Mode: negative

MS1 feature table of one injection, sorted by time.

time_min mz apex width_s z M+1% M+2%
17.06 1197.904 5.8e1 6 1 71 -
17.06 1034.788 5.5e1 11 - - -
17.06 1295.939 5.0e1 25 1 92 -
17.06 1063.792 4.7e1 7 1 83 63
17.06 789.560 4.6e1 3 - - -
17.06 1209.902 4.6e1 4 1 86 -
17.06 1130.848 4.5e1 7 - - -
17.06 924.714 4.3e1 17 - - -
17.06 1177.866 4.3e1 5 - - -
17.06 1339.000 3.7e1 12 - - -
17.06 971.564 3.4e1 3 - - -
17.06 1269.914 2.9e1 5 - - -
17.06 1153.831 2.9e1 4 - - -
17.06 1139.831 2.6e1 3 - - -
17.06 1282.973 2.5e1 7 - - -
17.06 1128.848 2.4e1 3 - - -
17.06 114.936 2.3e1 10 - - -
17.06 1130.866 5.4e1 16 - - -
17.06 1239.904 5.3e1 5 - - -
17.06 846.626 4.0e1 3 - - -
17.06 1352.006 3.8e1 7 - - -
17.06 1152.849 2.9e1 5 - - -
17.07 937.576 6.2e1 4 - - -
17.07 1123.847 5.9e1 7 - - -
17.07 876.462 4.3e1 3 - - -
17.07 1093.833 3.9e1 4 - - -
17.07 1157.857 3.6e1 6 - - -
17.07 628.452 2.5e1 6 - - -
17.08 861.596 3.9e1 5 - - -
17.09 1023.535 2.4e1 3 - - -
17.09 160.915 1.3e1 4 - - -
17.10 998.811 4.9e1 9 - - -
17.10 144.927 4.7e1 28 - - -
17.10 1282.934 3.5e1 7 - - -
17.10 395.271 3.1e1 4 - - -
17.10 830.457 2.9e1 8 - - -
17.10 1128.829 2.7e1 6 - - -
17.10 577.431 2.4e1 6 - - -
17.11 890.685 2.1e1 4 - - -
17.11 943.487 2.1e1 7 - - -
